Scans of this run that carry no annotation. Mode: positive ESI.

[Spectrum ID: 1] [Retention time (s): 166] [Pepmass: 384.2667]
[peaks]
83.0484 <100.0>
86.0978 <9.9>
98.0918 <9.9>
115.0741 <58.5>
116.0694 <13.6>
116.1076 <9.9>
127.0714 <12.8>
158.1173 <29.0>
159.1034 <12.0>
305.2111 <10.7>
$$$$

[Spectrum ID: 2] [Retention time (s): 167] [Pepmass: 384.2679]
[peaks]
83.0488 <100.0>
85.0266 <7.5>
98.0963 <15.1>
99.0792 <8.8>
115.0749 <68.4>
116.0685 <13.5>
116.1070 <17.9>
127.0755 <20.9>
158.1179 <43.7>
159.1043 <8.7>
$$$$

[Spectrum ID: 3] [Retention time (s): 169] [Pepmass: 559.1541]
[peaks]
145.0496 <9.9>
162.0561 <100.0>
163.0592 <18.9>
177.0572 <9.7>
190.0519 <28.6>
208.0578 <44.8>
279.6965 <9.7>
335.0999 <14.9>
352.1031 <13.0>
559.1596 <15.6>
$$$$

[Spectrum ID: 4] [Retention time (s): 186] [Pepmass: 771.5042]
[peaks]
89.0582 <8.7>
158.1250 <11.0>
318.1105 <10.1>
393.1490 <8.7>
447.7095 <12.1>
584.9112 <11.0>
595.3880 <25.4>
613.4108 <20.8>
614.4138 <15.6>
771.5049 <100.0>
$$$$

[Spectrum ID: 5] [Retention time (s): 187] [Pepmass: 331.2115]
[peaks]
105.0335 <11.6>
141.0059 <8.9>
149.0356 <11.8>
149.0616 <31.5>
158.9985 <8.4>
194.9900 <7.9>
233.0048 <8.1>
241.0467 <9.6>
329.1953 <18.5>
331.2106 <100.0>
$$$$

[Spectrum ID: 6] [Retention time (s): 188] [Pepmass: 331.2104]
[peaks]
105.0355 <6.2>
149.0603 <47.7>
171.0482 <5.2>
186.1218 <5.8>
212.0884 <4.6>
231.0108 <4.0>
250.0328 <4.1>
306.1578 <6.9>
329.1924 <15.9>
331.2086 <100.0>
$$$$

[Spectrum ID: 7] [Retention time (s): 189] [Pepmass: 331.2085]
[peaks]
82.0483 <4.3>
105.0343 <5.9>
149.0610 <19.9>
177.0579 <3.2>
200.0413 <3.2>
201.0308 <2.9>
256.0604 <3.7>
263.0760 <3.9>
329.1902 <15.7>
331.2096 <100.0>
$$$$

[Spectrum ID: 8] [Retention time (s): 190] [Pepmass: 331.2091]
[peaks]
83.0774 <3.7>
149.0202 <2.3>
149.0594 <33.9>
151.0729 <2.3>
155.1116 <2.5>
217.0681 <3.8>
231.1313 <2.2>
309.0590 <3.0>
329.1920 <8.0>
331.2100 <100.0>
$$$$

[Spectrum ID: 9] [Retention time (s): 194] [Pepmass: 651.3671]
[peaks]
264.1243 <21.9>
337.0617 <11.6>
337.1056 <100.0>
338.1091 <22.6>
359.2030 <12.3>
407.8901 <13.2>
482.1953 <11.9>
597.3235 <12.6>
633.6661 <11.9>
643.8000 <11.9>
$$$$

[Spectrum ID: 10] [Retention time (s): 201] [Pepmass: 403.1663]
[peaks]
131.0923 <3.7>
133.9757 <3.6>
335.0822 <5.3>
337.2060 <3.4>
342.9546 <5.3>
368.9408 <3.7>
376.0401 <4.2>
382.0241 <3.6>
382.7393 <4.4>
403.1640 <100.0>
$$$$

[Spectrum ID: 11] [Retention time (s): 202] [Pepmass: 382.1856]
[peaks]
105.0348 <6.7>
110.0698 <5.9>
119.0423 <7.4>
147.0440 <100.0>
148.0494 <21.1>
177.0191 <15.5>
235.1451 <53.8>
236.1574 <7.6>
261.1296 <7.6>
382.1892 <11.5>
$$$$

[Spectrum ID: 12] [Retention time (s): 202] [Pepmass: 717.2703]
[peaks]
263.1615 <11.3>
334.0957 <11.3>
337.1011 <11.6>
361.8927 <10.3>
403.1632 <100.0>
404.1656 <23.9>
440.4419 <13.9>
449.1096 <11.0>
452.1168 <10.3>
710.9177 <18.4>
$$$$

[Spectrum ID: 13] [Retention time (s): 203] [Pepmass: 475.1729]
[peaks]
225.0980 <20.8>
271.1482 <18.9>
283.1070 <11.4>
299.1003 <17.7>
299.1375 <100.0>
300.1399 <22.4>
421.0493 <10.7>
435.9509 <12.9>
449.2428 <11.4>
475.1716 <18.9>
$$$$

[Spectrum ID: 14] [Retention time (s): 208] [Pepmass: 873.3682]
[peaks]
202.0323 <9.3>
209.0664 <9.6>
433.1763 <100.0>
434.1703 <26.9>
463.1815 <74.5>
464.1934 <31.6>
515.1782 <14.0>
573.7265 <12.1>
700.3945 <8.8>
824.8047 <9.9>
$$$$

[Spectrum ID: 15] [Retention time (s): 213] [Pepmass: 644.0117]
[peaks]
337.1027 <9.6>
457.4759 <10.5>
462.9140 <9.2>
509.6058 <10.5>
581.2805 <9.6>
597.5472 <11.1>
640.2841 <9.6>
641.3114 <9.6>
641.3515 <11.1>
644.0097 <100.0>
$$$$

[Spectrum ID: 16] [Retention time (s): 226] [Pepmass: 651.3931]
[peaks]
175.0303 <8.8>
177.0526 <10.9>
204.0886 <34.4>
299.1327 <10.6>
337.1050 <100.0>
338.1127 <33.4>
452.9134 <9.7>
533.7646 <9.4>
567.5955 <9.1>
591.2381 <9.1>
$$$$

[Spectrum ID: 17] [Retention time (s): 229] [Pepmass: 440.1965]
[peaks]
140.0681 <9.2>
145.0291 <41.5>
176.9908 <6.2>
177.0555 <100.0>
178.0602 <19.1>
179.0653 <8.9>
235.0747 <15.3>
323.0932 <15.0>
360.9854 <6.8>
440.1969 <6.5>
$$$$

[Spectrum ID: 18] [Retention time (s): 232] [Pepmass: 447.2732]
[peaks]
85.0826 <8.5>
159.1171 <10.2>
161.0590 <8.8>
162.0329 <8.8>
242.1376 <11.1>
257.1796 <8.8>
315.0807 <8.5>
353.2501 <18.4>
406.0139 <9.4>
447.2729 <100.0>
$$$$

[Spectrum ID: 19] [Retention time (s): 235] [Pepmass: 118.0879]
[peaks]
89.0154 <4.2>
103.0539 <4.5>
118.0860 <100.0>
$$$$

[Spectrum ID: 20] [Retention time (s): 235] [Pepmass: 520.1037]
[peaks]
138.9942 <100.0>
139.9996 <7.6>
140.9909 <18.4>
160.0721 <16.2>
215.9885 <7.6>
298.0645 <10.0>
300.0580 <12.7>
346.0870 <9.4>
500.4482 <8.6>
502.0970 <22.5>
$$$$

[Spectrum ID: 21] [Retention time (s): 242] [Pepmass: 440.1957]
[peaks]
85.0314 <7.7>
117.0371 <7.9>
125.0200 <8.4>
144.9980 <9.3>
177.0563 <100.0>
178.0635 <17.9>
319.0616 <9.3>
325.1117 <12.7>
351.0908 <18.4>
426.4083 <7.7>
$$$$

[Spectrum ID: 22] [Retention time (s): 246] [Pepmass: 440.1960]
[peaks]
145.0258 <18.9>
149.0519 <4.0>
177.0545 <100.0>
178.0581 <22.1>
222.0658 <4.3>
265.0918 <8.6>
291.1376 <6.4>
292.0665 <4.5>
325.1094 <14.0>
326.1198 <4.7>
$$$$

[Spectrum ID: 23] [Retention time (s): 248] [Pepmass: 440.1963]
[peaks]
117.0364 <2.9>
145.0277 <19.4>
149.0631 <2.5>
177.0541 <100.0>
178.0573 <18.4>
179.0633 <2.3>
265.1319 <2.2>
308.0700 <5.3>
351.0805 <4.3>
440.1964 <2.4>
$$$$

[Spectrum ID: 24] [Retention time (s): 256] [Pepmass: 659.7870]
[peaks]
117.0900 <10.4>
146.0933 <11.0>
168.0683 <11.0>
177.0558 <100.0>
178.0577 <13.2>
237.0902 <10.7>
373.6876 <10.1>
480.1311 <10.1>
499.2207 <10.7>
553.1895 <10.1>
$$$$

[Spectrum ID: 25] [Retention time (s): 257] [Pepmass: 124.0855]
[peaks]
84.9593 <12.1>
99.9490 <5.9>
124.0871 <100.0>
$$$$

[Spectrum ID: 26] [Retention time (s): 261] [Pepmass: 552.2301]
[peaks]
133.0846 <19.5>
149.1336 <14.7>
395.2213 <25.1>
413.2371 <37.3>
432.2549 <14.1>
493.1889 <44.1>
511.2092 <31.9>
529.2151 <100.0>
530.2139 <26.0>
531.2204 <25.7>
$$$$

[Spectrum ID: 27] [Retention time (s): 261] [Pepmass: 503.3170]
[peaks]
175.0715 <11.4>
176.1294 <6.2>
195.1393 <7.6>
241.1931 <7.6>
247.1656 <6.9>
272.0197 <6.2>
332.9025 <6.2>
362.0496 <7.8>
383.3396 <7.6>
503.3214 <100.0>
$$$$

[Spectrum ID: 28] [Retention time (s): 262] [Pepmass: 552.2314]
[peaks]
177.0576 <17.9>
413.2361 <41.9>
414.2433 <16.9>
431.2557 <14.6>
449.2625 <18.5>
493.1897 <13.7>
511.2047 <38.3>
529.2111 <100.0>
530.2194 <35.8>
531.2135 <12.9>
$$$$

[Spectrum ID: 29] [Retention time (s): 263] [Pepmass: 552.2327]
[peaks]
263.0946 <10.9>
395.2282 <24.2>
413.2358 <38.6>
414.2363 <15.6>
431.2467 <20.8>
493.1821 <19.4>
511.2083 <51.9>
512.2153 <31.4>
529.2146 <100.0>
530.2203 <47.8>
$$$$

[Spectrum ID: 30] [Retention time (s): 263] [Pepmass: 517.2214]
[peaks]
138.9920 <10.9>
142.9391 <100.0>
144.9352 <12.9>
299.1666 <14.1>
312.0765 <15.9>
317.1752 <11.5>
337.1001 <10.9>
366.0257 <13.2>
515.1736 <12.6>
517.2202 <21.2>
$$$$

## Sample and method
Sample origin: Homo sapiens
Mass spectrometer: impact
Preparation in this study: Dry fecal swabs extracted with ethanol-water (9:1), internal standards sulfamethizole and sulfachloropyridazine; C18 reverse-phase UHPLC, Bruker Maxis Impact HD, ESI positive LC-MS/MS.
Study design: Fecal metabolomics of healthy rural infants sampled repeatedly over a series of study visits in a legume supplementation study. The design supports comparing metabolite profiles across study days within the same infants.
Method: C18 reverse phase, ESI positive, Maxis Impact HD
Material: feces
Clinical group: healthy
Time: day 12
Extract: ethanol-water (9:1)
Data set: Malawi Legume Study
